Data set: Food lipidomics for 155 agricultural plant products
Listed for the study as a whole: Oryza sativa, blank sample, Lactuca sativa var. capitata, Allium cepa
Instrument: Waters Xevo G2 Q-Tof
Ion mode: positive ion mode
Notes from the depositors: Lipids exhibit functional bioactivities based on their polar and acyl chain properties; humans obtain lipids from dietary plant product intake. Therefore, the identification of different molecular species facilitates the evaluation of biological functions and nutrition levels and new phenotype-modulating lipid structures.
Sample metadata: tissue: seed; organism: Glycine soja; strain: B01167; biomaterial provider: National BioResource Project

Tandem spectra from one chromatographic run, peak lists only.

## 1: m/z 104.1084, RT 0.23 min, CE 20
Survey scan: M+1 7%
STRONG [over 20%]: 104.104, 104.108, 104.116

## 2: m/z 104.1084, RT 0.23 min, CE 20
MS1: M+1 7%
STRONG [over 20%]: 104.106, 104.113

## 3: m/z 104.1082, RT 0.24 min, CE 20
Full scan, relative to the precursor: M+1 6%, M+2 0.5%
STRONG [over 20%]: 104.107

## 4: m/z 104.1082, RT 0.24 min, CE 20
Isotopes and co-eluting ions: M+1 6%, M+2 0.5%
STRONG [over 20%]: 104.115
MEDIUM [5 to 20%]: 104.100, 104.141

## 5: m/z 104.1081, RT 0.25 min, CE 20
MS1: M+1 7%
STRONG [over 20%]: 104.107
MEDIUM [5 to 20%]: 102.551
WEAK [up to 5%]: 100.889

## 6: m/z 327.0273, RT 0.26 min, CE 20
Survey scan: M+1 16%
STRONG [over 20%]: 111.114, 125.131, 137.102, 179.079, 225.125
MEDIUM [5 to 20%]: 109.030, 109.098, 175.108, 215.075

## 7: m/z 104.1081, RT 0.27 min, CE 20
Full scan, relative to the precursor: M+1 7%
STRONG [over 20%]: 104.108

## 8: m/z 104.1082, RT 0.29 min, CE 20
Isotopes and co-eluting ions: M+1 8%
STRONG [over 20%]: 104.105, 104.111

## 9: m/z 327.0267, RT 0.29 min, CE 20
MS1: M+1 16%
STRONG [over 20%]: 107.045, 107.051, 123.041, 129.017, 184.120, 209.116, 237.075

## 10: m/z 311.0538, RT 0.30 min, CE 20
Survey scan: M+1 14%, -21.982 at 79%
STRONG [over 20%]: 109.070, 135.119, 170.100, 184.094, 184.125, 210.126, 217.161, 229.062, 265.135

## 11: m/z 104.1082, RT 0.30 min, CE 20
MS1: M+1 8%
STRONG [over 20%]: 104.110

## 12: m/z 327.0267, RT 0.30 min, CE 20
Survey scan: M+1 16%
STRONG [over 20%]: 109.030, 145.108, 149.011, 153.067, 159.041, 174.051, 201.103, 212.057, 215.029, 271.060

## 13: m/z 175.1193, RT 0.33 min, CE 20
STRONG [over 20%]: 136.064, 158.088

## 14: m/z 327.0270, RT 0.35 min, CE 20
STRONG [over 20%]: 105.077, 107.082, 109.032, 150.105, 151.083, 153.070, 161.139, 176.040, 176.140, 195.133, 243.062, 285.046
MEDIUM [5 to 20%]: 127.042, 153.018, 183.880

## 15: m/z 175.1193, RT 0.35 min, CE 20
STRONG [over 20%]: 122.077, 132.050

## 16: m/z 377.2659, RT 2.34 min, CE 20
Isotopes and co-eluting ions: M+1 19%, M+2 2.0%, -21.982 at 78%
STRONG [over 20%]: 131.084, 159.081, 181.026, 200.153, 222.142, 272.207

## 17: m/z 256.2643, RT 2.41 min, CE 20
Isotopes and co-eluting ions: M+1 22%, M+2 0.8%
STRONG [over 20%]: 109.104, 109.969, 111.084, 121.067, 128.116, 135.120, 153.095, 155.978, 186.185, 256.265
MEDIUM [5 to 20%]: 102.091, 129.080

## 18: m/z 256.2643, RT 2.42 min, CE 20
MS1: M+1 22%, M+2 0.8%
STRONG [over 20%]: 111.966, 115.068, 123.081, 130.116, 145.103, 155.971, 196.177, 256.266
MEDIUM [5 to 20%]: 102.089, 107.085, 121.101, 135.126, 151.161, 155.084

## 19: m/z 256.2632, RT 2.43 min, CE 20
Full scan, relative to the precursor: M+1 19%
STRONG [over 20%]: 102.095, 107.088, 111.078, 113.058, 116.101, 116.113, 117.104, 123.118, 137.135, 140.990, 143.088, 151.121, 159.114, 163.075, 163.083
MEDIUM [5 to 20%]: 102.077, 121.100, 158.060

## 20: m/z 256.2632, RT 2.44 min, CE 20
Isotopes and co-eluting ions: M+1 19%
STRONG [over 20%]: 102.048, 102.093, 107.088, 109.099, 111.046, 121.063, 130.123, 133.104, 139.077, 139.083, 141.060, 145.150, 150.094, 160.051

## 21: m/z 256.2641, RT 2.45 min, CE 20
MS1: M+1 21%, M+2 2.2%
STRONG [over 20%]: 107.082, 110.071, 111.045, 117.069, 119.086, 121.100, 123.081, 123.117, 124.083, 167.073, 173.123, 186.181, 198.112, 205.191, 222.196, 243.208

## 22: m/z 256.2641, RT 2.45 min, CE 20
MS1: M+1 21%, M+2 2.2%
STRONG [over 20%]: 111.045, 123.101, 129.051, 165.106, 169.085, 175.150, 195.137, 197.160

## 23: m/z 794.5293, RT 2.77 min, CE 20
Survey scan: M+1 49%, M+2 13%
STRONG [over 20%]: 184.072, 776.516
MEDIUM [5 to 20%]: 777.520
WEAK [up to 5%]: 778.521, 779.541

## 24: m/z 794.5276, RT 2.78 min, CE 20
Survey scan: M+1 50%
STRONG [over 20%]: 184.072, 776.519
MEDIUM [5 to 20%]: 777.539
WEAK [up to 5%]: 185.078, 777.507, 779.180, 794.539

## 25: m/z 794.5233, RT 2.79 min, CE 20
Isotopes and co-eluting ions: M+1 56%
STRONG [over 20%]: 184.072
MEDIUM [5 to 20%]: 776.511, 777.528
WEAK [up to 5%]: 776.474, 778.528

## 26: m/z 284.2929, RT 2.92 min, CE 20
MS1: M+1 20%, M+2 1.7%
STRONG [over 20%]: 111.085, 121.103, 217.153, 284.289
MEDIUM [5 to 20%]: 102.094, 105.071, 107.086, 111.042, 111.077, 123.080, 128.113, 139.082, 144.148, 145.107, 151.077, 151.113, 179.117, 191.018, 231.180

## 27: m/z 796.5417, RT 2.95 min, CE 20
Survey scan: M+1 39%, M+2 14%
STRONG [over 20%]: 184.073, 778.529
MEDIUM [5 to 20%]: 779.523
WEAK [up to 5%]: 185.075, 780.541

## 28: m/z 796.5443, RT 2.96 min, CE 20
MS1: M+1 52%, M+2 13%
STRONG [over 20%]: 184.073, 778.526
MEDIUM [5 to 20%]: 185.074, 779.540
WEAK [up to 5%]: 780.542

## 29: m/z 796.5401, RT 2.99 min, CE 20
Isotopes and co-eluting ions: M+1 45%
STRONG [over 20%]: 184.073, 778.533
MEDIUM [5 to 20%]: 779.514, 779.539
WEAK [up to 5%]: 184.178, 185.080

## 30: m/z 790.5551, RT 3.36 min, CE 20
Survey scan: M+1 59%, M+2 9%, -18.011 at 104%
STRONG [over 20%]: 184.073
MEDIUM [5 to 20%]: 756.546, 757.555
WEAK [up to 5%]: 186.075, 452.238, 477.324, 772.539
